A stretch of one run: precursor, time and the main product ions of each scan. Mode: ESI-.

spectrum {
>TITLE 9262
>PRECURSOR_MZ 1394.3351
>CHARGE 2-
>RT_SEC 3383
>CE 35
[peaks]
1322.5323, 100
}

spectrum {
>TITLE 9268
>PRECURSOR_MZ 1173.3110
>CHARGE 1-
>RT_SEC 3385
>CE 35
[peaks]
999.1016, 22 / 1083.3446, 12 / 1084.7029, 100 / 1128.8683, 46
1154.0925, 28
}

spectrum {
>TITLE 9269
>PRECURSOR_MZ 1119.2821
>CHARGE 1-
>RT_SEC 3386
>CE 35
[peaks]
701.5526, 44 / 1101.5726, 100
}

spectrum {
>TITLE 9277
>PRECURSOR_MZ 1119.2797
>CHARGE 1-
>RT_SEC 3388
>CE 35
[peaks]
974.3257, 87 / 997.4104, 100 / 1074.4880, 75
}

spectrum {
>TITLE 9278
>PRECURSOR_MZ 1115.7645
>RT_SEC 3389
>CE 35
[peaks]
349.2664, 4 / 469.1614, 3 / 471.2390, 3 / 513.1036, 63
556.9927, 100 / 1079.7256, 6
}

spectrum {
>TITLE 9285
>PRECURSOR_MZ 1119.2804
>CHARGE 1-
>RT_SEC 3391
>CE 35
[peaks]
764.2605, 50 / 895.1412, 21 / 1087.3687, 100 / 1101.4397, 14
}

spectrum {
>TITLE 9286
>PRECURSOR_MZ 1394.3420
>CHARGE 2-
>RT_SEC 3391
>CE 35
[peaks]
1354.0349, 100
}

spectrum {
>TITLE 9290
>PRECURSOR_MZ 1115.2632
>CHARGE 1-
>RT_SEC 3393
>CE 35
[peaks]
745.6012, 42 / 1040.5254, 46 / 1070.3798, 100
}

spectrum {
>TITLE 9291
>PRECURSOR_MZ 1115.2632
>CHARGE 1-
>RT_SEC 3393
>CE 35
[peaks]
469.4493, 2 / 470.6966, 3 / 513.2342, 40 / 556.4327, 6
557.0587, 100 / 1027.0046, 4
}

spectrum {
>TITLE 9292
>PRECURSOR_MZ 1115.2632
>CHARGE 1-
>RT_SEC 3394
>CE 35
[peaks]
837.0276, 100
}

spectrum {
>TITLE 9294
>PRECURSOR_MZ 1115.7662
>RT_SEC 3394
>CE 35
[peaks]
556.9960, 100
}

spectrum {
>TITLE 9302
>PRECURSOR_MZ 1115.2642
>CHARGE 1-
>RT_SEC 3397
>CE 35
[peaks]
960.9347, 100
}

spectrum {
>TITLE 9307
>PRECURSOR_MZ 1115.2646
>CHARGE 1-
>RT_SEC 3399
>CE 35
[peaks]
598.5082, 100 / 994.5171, 29 / 1013.9932, 43 / 1041.4089, 57
}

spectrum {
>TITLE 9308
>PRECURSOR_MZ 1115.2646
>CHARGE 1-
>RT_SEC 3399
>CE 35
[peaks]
1072.9264, 81 / 1098.9425, 100
}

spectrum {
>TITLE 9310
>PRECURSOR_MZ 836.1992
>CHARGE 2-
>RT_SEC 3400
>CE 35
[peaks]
587.2653, 22 / 604.9664, 49 / 659.3054, 23 / 688.8746, 26
716.1191, 100 / 747.5693, 43 / 760.3863, 19 / 804.5715, 73
817.7949, 18
}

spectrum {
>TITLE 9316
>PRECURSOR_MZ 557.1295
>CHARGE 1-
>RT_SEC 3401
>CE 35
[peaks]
473.3270, 3 / 513.2527, 7 / 514.2100, 36 / 515.1974, 100
}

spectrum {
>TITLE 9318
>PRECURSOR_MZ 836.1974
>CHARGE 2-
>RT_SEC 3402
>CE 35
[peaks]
368.0466, 22 / 609.4562, 21 / 641.3472, 49 / 687.5152, 19
719.4758, 37 / 743.3896, 8 / 750.3453, 29 / 761.5744, 10
763.7166, 54 / 773.6566, 7 / 791.2372, 39 / 792.0178, 29
805.8258, 20 / 813.9402, 100 / 817.3520, 38
}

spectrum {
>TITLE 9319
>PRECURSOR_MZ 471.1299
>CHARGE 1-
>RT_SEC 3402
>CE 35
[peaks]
144.9613, 7 / 162.9893, 56 / 289.1357, 2 / 307.1296, 100
325.1876, 22 / 350.2516, 5 / 427.2882, 34
}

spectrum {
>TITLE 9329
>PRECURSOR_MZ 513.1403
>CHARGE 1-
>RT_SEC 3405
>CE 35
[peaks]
163.0359, 46 / 325.1681, 6 / 349.1087, 100 / 469.2266, 35
}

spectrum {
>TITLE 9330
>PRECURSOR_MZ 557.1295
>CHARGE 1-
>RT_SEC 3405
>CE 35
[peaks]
473.3604, 2 / 513.1642, 8 / 514.3704, 41 / 515.2657, 100
}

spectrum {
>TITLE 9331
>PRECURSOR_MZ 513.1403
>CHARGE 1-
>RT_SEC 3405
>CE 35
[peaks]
163.0073, 48 / 164.0095, 23 / 187.9640, 2 / 325.2308, 9
326.1915, 5 / 349.1323, 70 / 350.2155, 100 / 428.3290, 3
469.0956, 12 / 470.2942, 52
}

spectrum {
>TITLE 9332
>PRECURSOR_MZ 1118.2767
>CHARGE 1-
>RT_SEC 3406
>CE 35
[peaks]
413.4778, 9 / 1030.4312, 100 / 1074.2927, 22
}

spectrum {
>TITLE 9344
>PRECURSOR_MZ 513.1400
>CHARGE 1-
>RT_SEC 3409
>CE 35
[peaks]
163.0685, 42 / 325.2149, 4 / 349.1422, 100 / 367.2275, 2
469.2926, 32
}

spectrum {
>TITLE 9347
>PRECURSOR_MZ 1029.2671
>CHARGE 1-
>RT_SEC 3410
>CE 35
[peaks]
534.0936, 6 / 534.9741, 47 / 538.3633, 8 / 785.5612, 12
815.4692, 15 / 906.3566, 24 / 910.7471, 18 / 985.1400, 100
1010.7289, 23
}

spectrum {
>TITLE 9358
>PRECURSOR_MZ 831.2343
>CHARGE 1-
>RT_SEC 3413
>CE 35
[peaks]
787.2815, 100
}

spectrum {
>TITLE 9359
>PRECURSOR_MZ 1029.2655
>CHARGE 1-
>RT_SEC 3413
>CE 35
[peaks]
493.2160, 79 / 514.1106, 100 / 527.1470, 16 / 545.3479, 37
667.3480, 24 / 671.1168, 21 / 782.7345, 42 / 787.2942, 44
829.4036, 11 / 877.3723, 17 / 883.5168, 20 / 943.3385, 48
984.8340, 29 / 985.5657, 39
}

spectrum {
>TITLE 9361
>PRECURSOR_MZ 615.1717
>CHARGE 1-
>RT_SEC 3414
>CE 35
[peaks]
307.2048, 21 / 325.2221, 12 / 349.2350, 12 / 369.2072, 2
389.2305, 5 / 425.1768, 13 / 427.2997, 43 / 451.2485, 23
453.3044, 4 / 469.1926, 100 / 471.2340, 85 / 509.2320, 21
513.2020, 36 / 553.3055, 15 / 570.6750, 2 / 571.2867, 14
597.3554, 5
}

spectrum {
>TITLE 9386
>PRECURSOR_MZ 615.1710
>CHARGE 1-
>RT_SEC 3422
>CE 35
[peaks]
235.1020, 2 / 243.1006, 2 / 271.2568, 4 / 307.1837, 29
325.2474, 8 / 349.2556, 10 / 367.2772, 2 / 389.3046, 4
425.1830, 16 / 427.2213, 44 / 451.1154, 23 / 453.2644, 5
469.2883, 95 / 471.1597, 100 / 509.2727, 21 / 513.2258, 33
553.1722, 23 / 555.3754, 2 / 571.3375, 22 / 597.1934, 9
}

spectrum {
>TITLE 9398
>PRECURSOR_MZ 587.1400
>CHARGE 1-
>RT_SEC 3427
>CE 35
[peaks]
268.0749, 9 / 269.1482, 100 / 270.2315, 2 / 283.1281, 12
301.3676, 3 / 307.1320, 3 / 323.1467, 4 / 325.2151, 3
365.0414, 3 / 367.3128, 3 / 455.3411, 2 / 463.3683, 2
473.3204, 3 / 487.2188, 13 / 501.2438, 3 / 515.2441, 3
527.1795, 20 / 529.3193, 4 / 541.2935, 11 / 543.1873, 90
545.2249, 57 / 546.2543, 5 / 569.2554, 10
}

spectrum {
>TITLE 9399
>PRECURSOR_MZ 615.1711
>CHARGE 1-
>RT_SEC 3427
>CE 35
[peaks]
305.2185, 2 / 307.2460, 15 / 325.1862, 7 / 349.1982, 6
389.2905, 3 / 425.2487, 13 / 427.2281, 52 / 451.2406, 20
469.1910, 100 / 471.1471, 88 / 509.2308, 15 / 513.2150, 23
553.4168, 19 / 571.3368, 11 / 597.1368, 8
}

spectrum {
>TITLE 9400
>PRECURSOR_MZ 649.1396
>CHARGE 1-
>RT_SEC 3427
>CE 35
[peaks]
219.2522, 4 / 264.0159, 2 / 271.3339, 4 / 281.2708, 5
286.8294, 6 / 315.3279, 3 / 373.2541, 2 / 381.3511, 3
395.6918, 4 / 399.4010, 4 / 443.2524, 3 / 459.3233, 4
469.2391, 5 / 490.3600, 6 / 491.5486, 2 / 516.1808, 18
517.3196, 11 / 534.4561, 2 / 545.8409, 13 / 546.5462, 3
547.3321, 12 / 573.2189, 5 / 587.3900, 4 / 604.3782, 9
605.2578, 100 / 606.1694, 4 / 610.8167, 3 / 613.3264, 3
631.2431, 20
}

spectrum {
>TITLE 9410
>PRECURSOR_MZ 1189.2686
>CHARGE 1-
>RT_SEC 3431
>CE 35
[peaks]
623.8352, 3 / 1102.4559, 3 / 1145.1907, 100 / 1145.8760, 2
1171.3168, 7
}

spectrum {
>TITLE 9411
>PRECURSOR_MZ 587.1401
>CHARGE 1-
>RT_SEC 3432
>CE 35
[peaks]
267.9533, 10 / 269.1038, 100 / 279.0959, 3 / 283.1821, 9
307.1206, 4 / 309.0741, 3 / 323.1100, 4 / 335.1119, 2
365.1161, 3 / 377.2523, 3 / 455.2548, 6 / 462.4954, 5
463.3784, 2 / 473.2023, 5 / 487.2691, 15 / 527.3310, 23
541.4512, 3 / 543.2715, 28 / 545.2296, 74 / 546.2189, 5
564.8083, 3 / 569.3419, 11
}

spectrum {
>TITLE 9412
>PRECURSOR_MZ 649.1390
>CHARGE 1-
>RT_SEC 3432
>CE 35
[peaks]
271.0760, 8 / 321.3162, 3 / 371.1524, 3 / 417.0974, 8
445.2412, 3 / 463.5140, 3 / 468.4702, 5 / 469.3318, 4
485.4263, 4 / 486.3739, 5 / 487.4549, 3 / 489.3301, 3
490.8084, 3 / 512.5444, 4 / 516.2836, 9 / 517.2831, 13
523.5410, 3 / 529.5073, 3 / 546.3870, 7 / 547.2529, 7
559.6070, 3 / 561.8024, 4 / 563.1400, 3 / 577.5333, 3
587.0092, 4 / 588.1009, 3 / 589.5378, 3 / 599.2466, 3
603.1268, 6 / 604.5942, 20 / 605.2980, 100 / 607.1464, 9
611.1934, 4 / 617.5752, 13 / 630.6299, 11 / 631.4745, 35
}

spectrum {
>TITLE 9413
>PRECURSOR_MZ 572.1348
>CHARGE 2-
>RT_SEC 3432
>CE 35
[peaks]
187.0365, 2 / 268.9391, 4 / 427.2866, 5 / 471.1824, 42
472.2480, 6 / 473.4123, 4 / 495.1917, 9 / 513.2372, 3
539.1249, 23 / 540.2262, 4 / 551.4735, 5 / 563.3901, 3
587.3447, 16 / 588.2604, 4 / 605.2874, 100 / 606.2976, 22
629.2994, 7 / 631.3471, 3 / 673.1259, 29 / 674.0831, 3
981.1844, 4
}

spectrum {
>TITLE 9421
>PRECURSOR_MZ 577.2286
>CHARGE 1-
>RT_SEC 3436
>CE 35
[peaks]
173.0467, 13 / 174.9815, 25 / 215.0629, 3 / 234.0786, 2
316.9713, 5 / 337.2072, 3 / 345.3699, 8 / 401.3891, 9
403.0273, 2 / 405.2963, 4 / 423.3631, 10 / 445.1966, 2
455.4111, 4 / 459.3344, 49 / 467.4280, 4 / 471.3672, 4
475.2977, 3 / 497.3536, 24 / 504.3630, 2 / 515.2934, 7
517.1817, 56 / 531.4348, 14 / 533.2296, 6 / 541.4666, 3
559.3228, 100
}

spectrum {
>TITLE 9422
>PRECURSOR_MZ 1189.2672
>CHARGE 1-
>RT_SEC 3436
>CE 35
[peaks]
592.0530, 5 / 630.5240, 6 / 753.4387, 5 / 1013.4746, 5
1102.5096, 4 / 1103.1282, 7 / 1127.5176, 2 / 1139.6019, 4
1140.8938, 3 / 1144.8024, 59 / 1145.4286, 100
}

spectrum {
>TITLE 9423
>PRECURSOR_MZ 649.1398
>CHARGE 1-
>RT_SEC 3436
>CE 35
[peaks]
271.1438, 9 / 271.9861, 2 / 332.8181, 2 / 376.1263, 2
417.2967, 4 / 427.3602, 2 / 462.9719, 3 / 474.8123, 3
479.4089, 4 / 490.4421, 3 / 491.4302, 4 / 516.4587, 7
517.4533, 2 / 522.2865, 3 / 547.1251, 26 / 563.0748, 5
565.2071, 2 / 588.1004, 3 / 603.7549, 4 / 605.3721, 100
613.0389, 7 / 630.4402, 14 / 631.3577, 17
}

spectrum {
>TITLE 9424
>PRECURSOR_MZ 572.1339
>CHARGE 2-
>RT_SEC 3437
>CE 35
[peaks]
268.1214, 2 / 269.1903, 5 / 307.1296, 3 / 364.9654, 3
409.1555, 4 / 427.2065, 8 / 471.1789, 44 / 472.2815, 11
473.3088, 4 / 495.2258, 5 / 513.2421, 2 / 539.0920, 23
540.2440, 2 / 551.2083, 5 / 587.2542, 16 / 588.2087, 3
605.2540, 100 / 606.1876, 21 / 629.2780, 7 / 630.2134, 2
631.2919, 8 / 673.1729, 25 / 674.2319, 8 / 981.2856, 8
}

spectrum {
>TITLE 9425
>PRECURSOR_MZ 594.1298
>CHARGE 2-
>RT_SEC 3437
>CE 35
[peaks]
264.9430, 6 / 284.2150, 5 / 285.3212, 7 / 299.0961, 100
300.0292, 22 / 331.7202, 5 / 341.1411, 20 / 342.2010, 6
363.5839, 9 / 388.6450, 7 / 422.2266, 18 / 429.5336, 5
432.2601, 5 / 439.3302, 11 / 457.4629, 11 / 460.9120, 6
473.2682, 23 / 493.5900, 7 / 498.3910, 9 / 504.3046, 6
508.0244, 14 / 516.2797, 9 / 521.5187, 10 / 531.1210, 11
533.3620, 5 / 547.5206, 9 / 549.4753, 6 / 550.3765, 22
561.2425, 8 / 563.3361, 5 / 572.5124, 8 / 574.9290, 12
575.6246, 12 / 576.3875, 11 / 584.8530, 10 / 844.3290, 7
}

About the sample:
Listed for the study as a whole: Petroselinum crispum, blank sample
Acquired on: LTQ-FT (Thermo Fisher Scientific)
This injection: cultivar: Paramount; tissue: shoot; treatment: cultivation shelf grown
Project: LC-MS analysis of parsley
